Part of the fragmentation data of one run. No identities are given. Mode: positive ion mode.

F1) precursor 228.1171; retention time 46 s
97.0581=21 128.9529=9 141.9583=13 145.9307=20 186.9610=26 188.9476=12 204.9668=12 228.1191=100

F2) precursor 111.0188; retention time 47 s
87.0025=100 90.0072=76 99.0073=14

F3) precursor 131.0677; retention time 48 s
88.0231=20 99.0228=16 111.9634=12 113.0588=100 113.9643=44 114.0750=6 131.0680=71

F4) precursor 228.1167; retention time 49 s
98.0207=19 129.1182=7 144.9560=15 145.9378=21 168.9853=13 186.9499=16 187.9519=20 192.9750=14 228.1195=100

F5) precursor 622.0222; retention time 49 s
246.9157=5 290.9244=6 291.9380=5 374.9660=5 395.9571=4 455.9894=10 477.9853=5 539.9471=6 540.0198=6 622.0278=100

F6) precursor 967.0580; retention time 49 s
320.9239=3 359.9952=3 565.9604=5 677.9828=6 678.9460=4 789.9978=17 790.9849=3 922.0127=100 923.0032=23 924.0035=3

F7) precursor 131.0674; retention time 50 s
89.9611=24 102.0343=30 113.0589=64 113.9640=67 131.0699=100

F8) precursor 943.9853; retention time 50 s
228.1280=33 565.8015=17 597.9885=7 641.7211=13 656.5403=8 721.8309=19 732.0743=20 875.7933=8 891.6509=9 943.9789=100

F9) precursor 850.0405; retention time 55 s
226.1108=35 277.9692=22 454.9354=23 573.7403=34 607.0289=21 675.9580=41 779.8907=21 808.0012=100 809.0102=51 850.0432=44

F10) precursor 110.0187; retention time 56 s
81.5199=24 90.0098=22 98.5116=100 102.3005=3 107.6155=10 110.0189=57

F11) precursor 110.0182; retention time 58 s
89.5068=76 90.0064=10 97.0282=25 98.5121=100 99.5151=25 107.5151=22

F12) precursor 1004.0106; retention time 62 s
83.0198=24 228.1124=8 677.0391=11 685.7300=15 756.4473=8 943.9846=100 945.0168=7 947.0778=5 949.5561=7 985.0170=18

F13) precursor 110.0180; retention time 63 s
78.4993=9 89.5072=43 91.3071=8 97.5140=9 98.5112=83 98.5836=4 99.0144=13 102.0314=9 110.0198=100

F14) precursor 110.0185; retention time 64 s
77.9972=21 97.0006=20 110.0190=100

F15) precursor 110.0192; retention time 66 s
87.0008=31 89.5058=14 90.0099=20 90.5236=7 97.5123=17 98.5118=100 100.3416=10 110.0187=39

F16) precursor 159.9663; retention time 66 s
97.9661=100 112.9495=16 113.9640=33 117.0633=19 138.9977=19 141.1170=14 141.9617=54 142.9734=17 146.9607=16 159.9650=33

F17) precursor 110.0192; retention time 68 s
87.0111=8 90.9455=18 110.0207=100

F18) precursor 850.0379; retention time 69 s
297.9444=46 368.9366=25 389.7847=28 451.9525=30 459.9383=31 616.8854=39 695.9720=24 744.7905=33 807.9930=100 809.0072=54

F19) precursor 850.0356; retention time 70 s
289.9390=16 359.9598=25 563.9548=12 619.8415=12 678.0271=14 710.7332=21 781.4662=13 807.9915=100 809.0057=22 850.0405=43

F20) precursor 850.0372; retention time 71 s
228.1283=25 237.9416=17 605.9975=21 609.7007=13 673.3687=12 675.9750=35 696.0026=18 789.9463=17 807.9907=100 809.0011=48

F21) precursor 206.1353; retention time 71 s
76.0738=17 102.0537=7 129.9532=8 131.1080=5 145.9542=5 170.1146=8 188.1234=16 206.1385=100

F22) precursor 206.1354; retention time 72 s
76.0762=8 102.0555=19 158.1140=7 162.0060=5 170.1181=19 186.9596=8 188.1267=12 206.1382=100

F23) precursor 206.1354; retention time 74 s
102.0519=12 103.8722=2 134.8267=2 170.1202=12 186.9291=7 188.0981=4 188.1306=13 189.1297=5 189.1958=2 206.1387=100

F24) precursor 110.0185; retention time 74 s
89.5050=34 90.4023=3 98.5115=100 99.9474=9 107.5152=13 110.0192=47

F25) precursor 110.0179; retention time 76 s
82.9965=19 90.0218=3 99.0119=22 110.0183=100

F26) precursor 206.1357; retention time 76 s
97.9662=6 102.0554=17 103.0822=5 145.9268=7 158.9637=5 181.9460=3 186.9586=7 188.1277=21 194.9831=5 206.1381=100

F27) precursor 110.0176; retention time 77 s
77.9960=43 90.0076=67 99.0170=75 110.0203=100

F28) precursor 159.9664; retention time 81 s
97.9690=100 98.1018=3 98.9743=10 113.9645=8 114.9659=15 128.9369=11 131.9554=15 140.9509=11 141.9579=94 159.9702=7

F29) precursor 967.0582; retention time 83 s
245.9476=2 296.0437=2 433.9584=2 677.9719=3 740.8670=2 789.9891=14 922.0085=100 922.3318=2 923.0121=25 924.0083=4

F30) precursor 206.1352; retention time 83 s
142.1260=5 164.9064=4 186.9550=10 188.1316=6 189.1349=3 206.1365=100

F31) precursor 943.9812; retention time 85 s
368.8679=100 612.0045=64 756.6794=24 794.5767=50 863.7973=44

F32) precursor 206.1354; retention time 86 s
76.0768=11 124.1140=5 145.9297=4 164.0878=4 170.1171=4 171.1143=3 172.0354=5 188.1258=13 206.1382=100

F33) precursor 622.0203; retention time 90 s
269.9317=3 311.9500=3 319.0032=3 373.9613=4 413.9801=4 476.0013=3 478.9892=3 533.0747=3 540.0063=16 622.0294=100

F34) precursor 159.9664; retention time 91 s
97.9683=66 113.9594=4 128.9331=14 141.0913=13 141.9596=100 142.0532=2 148.9823=15 154.9868=9 159.9674=54

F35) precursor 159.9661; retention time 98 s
97.9685=68 113.9628=13 114.9709=11 132.9433=15 138.9966=19 140.9604=9 141.9563=100 142.9566=11 143.0676=11 159.9684=8

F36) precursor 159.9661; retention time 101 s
90.9888=26 95.0504=25 97.9682=61 113.9626=35 124.9704=30 131.9739=50 138.9988=60 141.9582=100 142.9200=16 142.9573=48

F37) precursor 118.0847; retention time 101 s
101.0222=14 118.0853=100

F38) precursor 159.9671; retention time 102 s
97.9684=100 140.9948=15 141.9608=94 146.9400=5 159.9708=74

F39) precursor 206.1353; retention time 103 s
76.0758=6 84.9623=6 103.0756=2 130.9688=6 145.9299=7 148.0877=3 170.1183=14 177.0049=4 188.1334=11 206.1390=100

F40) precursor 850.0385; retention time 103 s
341.7674=16 359.9382=24 387.9900=24 410.7072=15 424.7154=15 626.0720=18 676.9853=28 714.4408=19 807.9888=100 810.0149=15

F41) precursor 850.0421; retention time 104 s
317.9394=16 431.8672=10 431.9472=16 485.1065=10 515.9545=11 623.8152=11 628.1006=11 631.5265=11 807.9980=100 850.0348=15

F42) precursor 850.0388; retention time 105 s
228.1202=56 277.9392=22 431.9414=23 505.8495=20 511.7704=23 545.9683=21 584.0004=30 675.9706=26 808.0164=100 850.0391=31

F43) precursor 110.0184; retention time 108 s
77.9996=20 87.0017=26 88.0215=26 90.0085=22 98.0580=14 99.0115=27 99.9794=5 110.0191=100

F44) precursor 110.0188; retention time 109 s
77.9980=61 79.0186=83 110.0171=100

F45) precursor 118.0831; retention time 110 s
106.0196=30 118.0855=100

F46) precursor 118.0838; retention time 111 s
113.9877=22 118.0877=100

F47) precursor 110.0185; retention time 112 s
77.9973=30 87.0056=56 90.0122=13 102.0315=19 110.0170=100

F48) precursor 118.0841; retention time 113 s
118.0861=100 118.1191=20

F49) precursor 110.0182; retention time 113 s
76.9994=12 82.9936=5 110.0199=100

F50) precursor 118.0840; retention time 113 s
85.9456=15 118.0876=100

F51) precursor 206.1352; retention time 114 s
76.0751=5 115.0761=5 145.9278=7 170.1168=20 186.9556=4 188.1272=16 206.1383=100

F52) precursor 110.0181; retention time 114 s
82.9955=26 87.0040=29 98.9679=5 99.0139=19 110.0189=100

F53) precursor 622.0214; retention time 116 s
207.9840=4 244.9232=4 267.9391=4 289.9412=5 393.9698=4 413.9788=6 475.9915=3 496.0024=3 540.0104=11 622.0278=100

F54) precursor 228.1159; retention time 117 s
90.9734=60 157.9767=100 163.1477=62 224.0070=24

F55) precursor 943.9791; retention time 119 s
228.1084=92 421.9802=32 456.8633=44 520.7579=46 600.6667=87 658.6968=38 675.8622=100 677.4975=54 836.4319=52 939.9913=51

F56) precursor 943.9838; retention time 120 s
191.9252=27 293.9033=17 300.9724=16 381.8972=13 423.9973=14 508.8649=23 521.9377=14 630.5838=13 736.6913=22 943.9946=100

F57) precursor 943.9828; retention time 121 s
229.1240=31 340.7166=16 422.4686=5 668.1687=27 675.1318=16 761.8976=4 793.6597=18 806.6346=16 898.7189=12 943.9883=100

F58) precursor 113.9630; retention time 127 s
113.0616=15 113.9622=100 114.0707=42 114.0882=79

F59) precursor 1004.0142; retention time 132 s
213.1062=12 456.9362=10 514.7659=9 737.6436=15 737.8661=8 851.7496=7 918.8404=13 943.9890=100 944.0776=6 944.9995=20

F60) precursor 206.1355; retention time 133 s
95.0484=4 170.1146=5 188.1308=18 189.1440=6 190.1864=5 206.1392=100

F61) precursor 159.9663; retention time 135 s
88.9395=19 97.0262=18 97.9678=100 113.9626=21 141.9847=15 142.1675=8

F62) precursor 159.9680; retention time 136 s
97.9679=49 98.9692=16 128.9403=36 133.9833=19 141.9574=100 159.9677=15

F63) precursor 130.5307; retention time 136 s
98.5119=100 99.2429=100

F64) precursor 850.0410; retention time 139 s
175.1136=89 235.1734=52 422.2456=48 447.2869=70 729.1093=48 807.9836=52 808.0238=100 809.0138=57 829.0389=57 850.0458=58

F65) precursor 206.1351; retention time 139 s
102.0528=3 103.0571=4 140.9834=5 149.0695=5 171.1201=2 188.1282=10 190.0462=1 206.1377=100

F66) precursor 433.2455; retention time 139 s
226.1063=11 228.1177=100 269.1463=15 294.0241=12 348.7245=4 370.2130=10

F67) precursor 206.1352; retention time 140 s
103.0732=4 188.1251=13 189.1408=7 189.1727=5 206.1382=100

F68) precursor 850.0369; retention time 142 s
254.9914=53 269.9459=28 291.1622=28 481.0057=29 560.9750=33 807.9981=69 808.9969=44 809.0273=47 846.3365=61 850.0377=100

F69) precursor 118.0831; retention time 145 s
113.9403=100

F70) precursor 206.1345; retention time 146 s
102.0536=5 170.1120=4 188.1293=11 206.1374=100

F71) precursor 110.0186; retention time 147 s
77.9972=46 81.9346=23 90.9465=28 98.0132=45 99.0093=46 110.0171=100

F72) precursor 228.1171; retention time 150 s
145.9281=15 163.9328=20 228.1188=100

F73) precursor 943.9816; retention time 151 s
105.0694=29 228.1208=27 321.1835=24 369.8646=31 483.9817=29 584.7232=20 639.4246=23 671.6160=24 872.8699=22 943.9768=100

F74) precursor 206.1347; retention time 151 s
76.0744=6 103.0731=7 151.9889=7 152.0922=9 170.1164=20 188.1239=22 206.1341=100

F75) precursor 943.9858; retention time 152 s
228.1191=12 302.0450=7 376.9583=8 624.2534=14 645.5632=11 687.9379=7 764.9391=8 780.4399=11 943.9937=100

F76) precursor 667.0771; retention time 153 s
269.9369=8 289.9357=4 329.9543=5 393.9712=11 462.0092=5 540.0016=11 559.0137=6 622.0255=100 622.1159=6 623.0200=11

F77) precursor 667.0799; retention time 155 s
191.9555=9 223.9416=10 289.9359=11 333.9532=7 455.9935=8 475.9846=9 477.9854=13 540.0034=8 622.0258=100 623.0416=23

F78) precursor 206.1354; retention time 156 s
77.8929=3 102.0576=16 103.0735=9 144.0974=7 148.0879=11 188.1270=4 206.1373=100

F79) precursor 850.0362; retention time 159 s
230.1225=32 245.9348=28 303.0125=35 323.0998=36 397.7632=39 425.9670=35 431.9478=35 655.9988=28 808.0063=100 840.9721=55

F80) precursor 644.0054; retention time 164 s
375.9789=16 397.8368=20 401.9834=23 406.1867=15 451.9822=21 525.7803=14 534.2961=14 561.0265=14 604.7995=18 644.0126=100

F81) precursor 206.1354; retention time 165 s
102.0519=36 170.1171=61 171.0994=35 188.1284=100 188.1862=28

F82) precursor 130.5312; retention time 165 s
95.0503=38 99.0084=30 113.0595=100 113.9552=30

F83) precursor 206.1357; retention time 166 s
102.0510=11 170.1221=8 171.0889=5 188.1266=10 206.1378=100

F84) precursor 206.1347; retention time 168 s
76.0735=6 102.0545=14 114.0531=5 142.9677=5 143.1086=5 170.1183=5 188.1362=11 189.0900=6 189.1368=5 206.1376=100

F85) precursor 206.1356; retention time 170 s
102.0519=16 103.0739=22 103.0925=14 125.0741=11 125.9634=12 170.1158=12 171.1236=10 172.0400=7 188.1265=25 206.1386=100

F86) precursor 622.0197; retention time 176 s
227.9178=23 248.9162=42 249.9349=23 270.9152=41 331.9637=30 351.9610=43 353.9518=23 413.9702=29 477.9851=31 540.0085=100

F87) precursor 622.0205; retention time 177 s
227.9262=4 267.9358=6 274.9299=6 287.9478=5 331.9555=4 475.9910=5 477.9824=4 540.0070=11 558.0257=4 622.0292=100

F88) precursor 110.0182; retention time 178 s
89.5064=100 98.0163=20 98.5101=66 105.2911=4 110.0188=37

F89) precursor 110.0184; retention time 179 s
87.0066=52 90.0120=52 99.0156=99 110.0186=100

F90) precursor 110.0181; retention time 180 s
89.5057=11 97.0018=22 97.5110=14 98.5117=100 110.0218=89

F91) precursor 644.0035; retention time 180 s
276.9381=33 295.2021=23 312.8827=26 478.6802=19 525.9277=12 556.0988=18 593.9132=5 641.5960=16 642.1147=16 644.0056=100

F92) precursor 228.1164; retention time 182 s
138.9734=11 195.1351=17 205.9726=20 210.1619=12 226.0956=15 228.1192=100

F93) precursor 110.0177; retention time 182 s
87.7235=4 89.5067=67 96.0138=27 98.5122=100 98.8302=5 99.6881=6

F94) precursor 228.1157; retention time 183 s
112.0574=100 114.9706=91 134.8894=85 209.0772=99

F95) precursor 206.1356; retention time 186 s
102.0540=5 103.0857=4 170.1150=7 186.9548=4 188.1293=13 206.1373=100

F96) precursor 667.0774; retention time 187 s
242.9450=6 354.9429=6 393.9642=9 433.9697=6 455.9848=7 540.0025=7 558.0137=11 595.7628=5 622.0305=100 623.0371=34

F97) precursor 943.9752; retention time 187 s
112.0398=100 321.2318=72 365.1395=63 374.1661=71 394.0919=55 486.1430=73 501.9999=72 505.1807=98 550.7702=85 840.7249=67

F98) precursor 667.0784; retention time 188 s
233.9181=6 331.9537=13 393.9649=7 418.9534=7 430.8033=6 455.9738=6 622.0290=100 623.0168=10 623.9854=6 624.0543=6

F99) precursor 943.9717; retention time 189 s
228.1197=78 539.1166=67 561.9310=71 624.9420=54 721.8574=83 761.9724=99 778.3845=65 809.3223=76 852.6927=81 905.6887=100

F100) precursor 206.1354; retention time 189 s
76.0747=11 102.0593=11 170.1236=6 188.1265=6 206.1380=100

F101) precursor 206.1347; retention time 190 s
102.0532=7 145.1213=6 170.1181=19 189.1286=7 206.1387=100

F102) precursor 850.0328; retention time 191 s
249.8995=30 250.9064=29 317.9313=18 431.9357=32 527.8868=18 667.7319=26 675.9708=33 721.9026=22 808.0010=100 809.0172=35

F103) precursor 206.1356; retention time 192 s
102.0479=18 103.0726=7 114.9620=8 154.9898=8 170.1157=11 188.1290=14 206.1384=100

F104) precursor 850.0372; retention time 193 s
124.9995=38 199.9858=23 228.1176=38 248.9188=31 277.1296=38 279.9552=37 646.0363=24 808.0057=100 808.9930=38 850.0383=59

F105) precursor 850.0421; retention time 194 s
174.9989=17 254.1841=15 291.9349=15 372.7973=16 417.7644=22 629.3193=15 675.9819=27 793.2931=22 807.9981=100 850.0425=16

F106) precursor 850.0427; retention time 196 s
184.1224=30 247.9348=23 269.1473=32 324.9380=24 412.9315=23 587.9637=23 632.6754=27 675.9763=49 808.0037=100 808.9930=59

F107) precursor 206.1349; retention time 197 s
76.0736=6 128.9447=5 165.1341=6 165.9544=5 170.1151=22 181.9513=6 186.9493=9 188.1273=5 192.1320=5 206.1362=100

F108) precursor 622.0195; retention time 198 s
225.9345=23 228.9043=23 268.9409=29 309.9458=24 315.8413=23 393.9571=26 413.9718=46 455.9808=35 475.9984=24 540.0018=100

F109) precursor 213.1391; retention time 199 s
143.9926=24 195.1298=30 209.1239=24 213.1420=100

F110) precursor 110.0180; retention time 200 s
77.9981=21 89.5056=54 97.5107=23 98.5116=100 99.0166=38 110.0179=30

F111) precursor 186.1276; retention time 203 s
85.0467=10 119.9720=15 127.0926=29 128.0958=17 128.9533=23 145.1036=68 145.9189=20 156.0667=6 163.1153=100 181.1228=19

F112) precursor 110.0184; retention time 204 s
83.0021=30 89.8875=8 96.0072=23 110.0188=100

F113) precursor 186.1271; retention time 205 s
89.0410=19 113.9553=17 118.9530=18 143.9594=31 145.1024=100 162.0483=34 162.0941=21 163.1116=78 163.9461=34 180.0279=26

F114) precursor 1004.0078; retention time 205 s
229.1218=35 270.1233=38 293.1466=28 388.9430=32 442.7949=27 627.4897=33 799.7792=36 844.7141=30 943.9950=100 960.2536=37

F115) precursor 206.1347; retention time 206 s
95.0461=5 144.0942=6 170.1143=7 170.1246=7 188.1304=10 189.1286=5 206.1367=100

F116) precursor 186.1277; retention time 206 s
118.0353=16 127.0951=31 131.9698=16 133.9687=14 145.1038=91 145.9260=17 163.1108=74 164.1196=18 181.1250=12 186.1303=100

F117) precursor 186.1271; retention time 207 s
96.9622=21 127.0920=66 141.9550=27 145.1035=99 158.1192=23 163.1142=100 163.9468=16 164.1098=39

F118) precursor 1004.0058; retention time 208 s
228.1211=51 335.1797=18 338.1076=17 567.8210=20 783.9474=22 846.8042=26 943.9901=100 944.0581=19 944.9749=31 964.5231=17

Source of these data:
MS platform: maXis
Study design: Skin swab extracts from human subjects, including lesions, were analysed by LC-MS/MS for untargeted metabolomics. Swabs were arranged on two plates, with blanks, pooled QCs, saline and lotion controls.
Run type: blank
Project: skin swabs
Tags: skin swabs, lesions
